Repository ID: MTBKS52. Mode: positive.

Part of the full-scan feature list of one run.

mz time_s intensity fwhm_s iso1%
495.425 1036 1.9e1 2 -
217.099 1036 1.9e1 8 -
540.408 1036 1.4e1 4 -
600.508 1037 4.4e1 7 -
512.486 1037 3.3e1 8 -
259.148 1037 1.7e1 6 -
672.595 1037 5.3e1 6 -
621.572 1037 5.0e1 10 -
539.502 1037 3.6e1 6 -
215.119 1037 2.8e1 3 -
541.523 1037 2.7e1 6 -
197.972 1037 2.2e1 4 -
514.497 1037 2.2e1 5 -
462.833 1037 1.6e1 3 -
524.482 1038 6.0e1 21 -
690.619 1038 5.8e1 4 -
581.548 1038 5.5e1 4 -
609.576 1038 4.9e1 5 -
589.500 1038 4.7e1 16 -
686.612 1038 4.6e1 3 -
399.295 1038 3.9e1 3 -
569.546 1038 3.4e1 7 -
494.438 1038 3.2e1 17 -
304.961 1038 3.1e1 4 -
571.448 1038 3.0e1 3 -
611.585 1038 2.7e1 5 -
511.462 1038 1.9e1 4 -
587.483 1038 4.4e1 16 -
528.513 1038 3.1e1 3 -
744.647 1038 2.9e1 4 -
747.693 1038 2.2e1 6 -
558.451 1038 1.9e1 5 -
841.724 1038 1.3e1 3 -
158.964 1039 6.3e1 4 -
593.531 1039 6.1e1 3 -
442.285 1039 3.8e1 4 -
146.986 1039 2.7e1 5 -
523.471 1039 2.6e1 6 -
513.498 1039 1.8e1 4 -
718.652 1039 3.7e1 4 -
655.537 1039 3.6e1 4 -
626.508 1039 3.3e1 5 -
519.447 1039 1.9e1 4 -
338.331 1040 5.4e1 5 -
534.455 1040 5.0e1 2 -
561.479 1040 3.8e1 5 -
653.619 1040 3.6e1 5 -
537.482 1040 3.3e1 7 -
673.598 1040 2.8e1 5 -
666.787 1040 1.8e1 4 -
499.479 1040 1.4e1 5 -
577.504 1040 5.4e1 11 -
546.467 1040 4.2e1 7 -
510.465 1040 4.2e1 7 -
680.565 1040 2.7e1 3 -
588.509 1041 6.0e1 18 -
614.511 1041 5.5e1 10 -
413.250 1041 4.8e1 6 -
700.612 1041 4.6e1 6 -
643.545 1041 3.4e1 6 -
498.457 1041 2.4e1 4 -
455.289 1041 4.4e1 10 -
102.133 1041 3.3e1 15 -
693.609 1041 3.0e1 6 -
304.963 1041 3.0e1 15 -
687.472 1041 1.7e1 5 -
619.548 1042 5.9e1 10 -
623.403 1042 5.4e1 13 -
642.551 1042 4.5e1 11 -
720.648 1042 3.5e1 7 -
544.450 1042 2.3e1 6 -
706.654 1042 4.3e1 5 -
469.898 1042 4.2e1 16 -
542.526 1042 2.6e1 7 -
609.564 1043 6.1e1 5 -
605.533 1043 6.0e1 5 -
581.537 1043 5.7e1 10 -
623.582 1043 5.3e1 8 -
672.589 1043 5.2e1 5 -
362.910 1043 4.5e1 8 -
512.481 1043 3.4e1 4 -
566.843 1043 3.1e1 4 -
457.297 1043 1.7e1 4 -
605.542 1043 6.2e1 8 -
182.191 1043 3.6e1 15 -
146.983 1043 2.4e1 5 -
433.314 1043 2.4e1 6 -
743.636 1043 1.8e1 3 -
197.972 1043 1.7e1 8 -
601.498 1044 4.2e1 5 -
419.295 1044 4.1e1 9 -
631.549 1044 3.9e1 5 -
728.637 1044 3.4e1 8 -
523.456 1044 3.1e1 7 -
511.462 1044 2.3e1 2 -
170.096 1044 1.4e1 11 -
651.598 1044 5.1e1 6 -
668.567 1044 4.2e1 5 -
645.548 1044 4.1e1 6 -
584.554 1044 3.8e1 3 -
